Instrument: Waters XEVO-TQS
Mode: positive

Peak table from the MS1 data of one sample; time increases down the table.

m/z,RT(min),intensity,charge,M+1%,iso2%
438.703,10.94,3.9e5,-,-,-
490.675,10.94,3.5e5,-,-,-
268.962,10.94,3.4e5,-,-,-
465.521,10.99,7.1e5,-,-,-
358.825,10.99,5.7e5,-,-,-
493.812,10.99,5.5e5,-,-,-
430.318,10.99,5.4e5,-,-,-
358.761,10.99,5.3e5,-,-,-
465.585,10.99,5.1e5,-,-,-
494.196,10.99,4.4e5,-,-,-
120.022,10.99,4.2e5,-,-,-
269.026,10.99,3.7e5,-,-,-
319.078,10.99,2.8e5,-,-,-
490.803,10.99,2.4e5,-,-,-
489.715,11.04,7.7e5,-,-,-
493.299,11.04,5.5e5,-,-,-
336.999,11.04,4.2e5,-,-,-
120.214,11.04,3.7e5,-,-,-
118.357,11.09,2.1e6,-,-,-
432.815,11.09,9.2e5,-,-,-
166.937,11.09,8.4e5,-,-,-
149.016,11.09,8.0e5,-,-,-
119.766,11.09,7.7e5,-,-,-
490.035,11.09,4.6e5,-,-,-
506.293,11.09,4.6e5,-,-,-
466.289,11.15,1.1e6,-,-,-
230.558,11.15,6.6e5,-,-,-
432.431,11.15,4.9e5,-,-,-
337.063,11.15,4.9e5,-,-,-
118.421,11.15,4.3e5,-,-,-
119.638,11.15,3.1e5,-,-,-
394.732,11.20,1.4e6,-,-,-
514.805,11.20,7.3e5,-,-,-
430.062,11.20,7.1e5,-,-,-
467.313,11.20,4.5e5,-,-,-
433.007,11.20,4.5e5,-,-,-
437.039,11.20,4.0e5,-,-,-
148.504,11.20,3.8e5,-,-,-
230.622,11.25,1.1e6,-,-,-
231.070,11.25,1.1e6,-,-,-
268.706,11.25,5.6e5,-,-,-
432.367,11.25,4.7e5,-,-,-
466.737,11.25,3.9e5,-,-,-
268.641,11.30,6.7e5,-,-,-
422.190,11.36,1.5e6,-,-,-
492.595,11.36,9.1e5,-,-,-
278.754,11.36,8.9e5,-,-,-
191.067,11.36,8.0e5,-,-,-
530.742,11.36,7.3e5,-,-,-
433.071,11.36,6.8e5,-,-,-
449.008,11.36,6.8e5,-,-,-
596.348,11.36,3.6e5,-,-,-
492.531,11.41,9.8e5,-,-,-
514.613,11.41,9.7e5,-,-,-
395.564,11.41,8.3e5,-,-,-
359.081,11.41,6.7e5,-,-,-
166.745,11.41,5.6e5,-,-,-
395.500,11.41,5.4e5,-,-,-
149.912,11.41,3.5e5,-,-,-
186.011,11.41,3.3e5,-,-,-
119.830,11.46,1.0e6,-,-,-
268.513,11.46,7.8e5,-,-,-
119.958,11.46,7.7e5,-,-,-
465.905,11.46,7.6e5,-,-,-
434.863,11.46,4.2e5,-,-,-
395.244,11.52,1.4e6,-,-,-
465.969,11.52,9.2e5,-,-,-
268.578,11.52,8.7e5,-,-,-
149.272,11.52,6.8e5,-,-,-
596.604,11.52,6.3e5,-,-,-
358.889,11.52,6.2e5,-,-,-
493.235,11.52,4.9e5,-,-,-
395.308,11.57,1.3e6,-,-,-
494.260,11.57,7.1e5,-,-,-
230.494,11.57,7.0e5,-,-,-
119.702,11.57,6.3e5,-,-,-
167.001,11.57,6.2e5,-,-,-
432.623,11.57,4.2e5,-,-,-
422.958,11.62,1.7e6,-,-,-
422.062,11.62,1.5e6,-,-,-
500.980,11.62,5.1e5,-,-,-
395.628,11.62,5.0e5,-,-,-
191.195,11.67,7.2e5,-,-,-
514.869,11.67,5.7e5,-,-,-
167.065,11.67,4.5e5,-,-,-
140.055,11.67,4.1e5,-,-,-
140.119,11.67,2.9e5,-,-,-
117.589,11.73,2.2e6,-,-,-
422.318,11.73,1.3e6,-,-,-
148.824,11.73,1.3e6,-,-,-
421.550,11.73,8.7e5,-,-,-
231.134,11.73,7.5e5,-,-,-
166.809,11.73,7.5e5,-,-,-
268.833,11.73,6.9e5,-,-,-
466.289,11.73,4.7e5,-,-,-
432.495,11.73,4.6e5,-,-,-
394.732,11.78,1.2e6,-,-,-
422.446,11.78,6.9e5,-,-,-
452.080,11.78,5.0e5,-,-,-
493.684,11.78,4.6e5,-,-,-
359.017,11.78,4.3e5,-,-,-
149.720,11.78,2.3e5,-,-,-
118.357,11.83,1.3e6,-,-,-
514.997,11.83,8.3e5,-,-,-
148.504,11.83,8.2e5,-,-,-
492.723,11.83,5.3e5,-,-,-
395.756,11.83,3.9e5,-,-,-
231.007,11.88,1.3e6,-,-,-
466.225,11.88,8.0e5,-,-,-
358.953,11.88,6.0e5,-,-,-
430.126,11.88,5.0e5,-,-,-
448.688,11.88,3.8e5,-,-,-
230.942,11.94,2.5e6,-,-,-
268.962,11.94,1.0e6,-,-,-
437.039,11.94,7.6e5,-,-,-
508.981,11.94,7.4e5,-,-,-
436.143,11.94,4.8e5,-,-,-
421.870,11.99,1.4e6,-,-,-
466.033,11.99,1.4e6,-,-,-
395.052,11.99,1.2e6,-,-,-
492.659,11.99,1.2e6,-,-,-
191.003,11.99,9.7e5,-,-,-
166.617,11.99,8.8e5,-,-,-
423.086,11.99,8.5e5,-,-,-
489.843,11.99,7.6e5,-,-,-
149.144,11.99,6.9e5,-,-,-
268.449,11.99,6.4e5,-,-,-
395.948,11.99,6.4e5,-,-,-
432.815,11.99,5.7e5,-,-,-
230.558,11.99,5.2e5,-,-,-
505.652,11.99,4.2e5,-,-,-
422.766,12.04,8.6e5,-,-,-
166.681,12.04,8.3e5,-,-,-
162.009,12.04,7.6e5,-,-,-
149.080,12.04,7.1e5,-,-,-
490.035,12.04,5.7e5,-,-,-
494.004,12.04,4.4e5,-,-,-
500.788,12.04,2.4e5,-,-,-
119.894,12.10,8.0e5,-,-,-
279.202,12.10,6.8e5,-,-,-
167.257,12.10,6.4e5,-,-,-
433.135,12.10,4.1e5,-,-,-
185.819,12.10,4.1e5,-,-,-
148.568,12.15,1.6e6,-,-,-
395.116,12.15,1.4e6,-,-,-
421.934,12.15,1.1e6,-,-,-
465.905,12.15,1.0e6,-,-,-
466.161,12.15,9.5e5,-,-,-
493.107,12.15,8.2e5,-,-,-
166.553,12.15,8.1e5,-,-,-
515.061,12.15,7.3e5,-,-,-
449.008,12.15,6.4e5,-,-,-
118.934,12.15,5.1e5,-,-,-
492.467,12.15,5.1e5,-,-,-
179.098,12.15,4.4e5,-,-,-
432.559,12.15,3.7e5,-,-,-
421.998,12.20,1.3e6,-,-,-
279.074,12.20,1.0e6,-,-,-
268.898,12.20,9.3e5,-,-,-
139.671,12.20,7.0e5,-,-,-
433.007,12.20,7.0e5,-,-,-
118.742,12.20,4.7e5,-,-,-
465.649,12.20,4.0e5,-,-,-
148.696,12.25,1.2e6,-,-,-
120.150,12.25,7.2e5,-,-,-
284.707,12.25,2.7e5,-,-,-
394.924,12.31,1.9e6,-,-,-
230.878,12.31,9.2e5,-,-,-
514.613,12.31,6.6e5,-,-,-
395.500,12.31,6.0e5,-,-,-
430.062,12.31,4.9e5,-,-,-
530.999,12.31,4.9e5,-,-,-
491.123,12.31,4.6e5,-,-,-
435.887,12.31,4.4e5,-,-,-
432.751,12.31,3.7e5,-,-,-
506.164,12.31,3.7e5,-,-,-
190.875,12.36,8.1e5,-,-,-
493.043,12.36,7.8e5,-,-,-
166.937,12.36,5.5e5,-,-,-
465.585,12.36,4.6e5,-,-,-
493.747,12.36,4.2e5,-,-,-
492.723,12.41,1.9e6,-,-,-
448.816,12.41,6.6e5,-,-,-
422.894,12.41,5.7e5,-,-,-
422.510,12.41,5.1e5,-,-,-
279.266,12.41,4.6e5,-,-,-
408.237,12.41,4.2e5,-,-,-
395.884,12.41,3.1e5,-,-,-
166.745,12.46,1.0e6,-,-,-
448.944,12.46,7.3e5,-,-,-
268.578,12.46,6.2e5,-,-,-
434.735,12.46,5.9e5,-,-,-
514.741,12.46,4.8e5,-,-,-
278.882,12.46,4.2e5,-,-,-
514.421,12.46,4.2e5,-,-,-
514.485,12.52,1.6e6,-,-,-
117.525,12.52,1.3e6,-,-,-
278.946,12.52,7.1e5,-,-,-
514.933,12.52,6.5e5,-,-,-
395.628,12.52,6.1e5,-,-,-
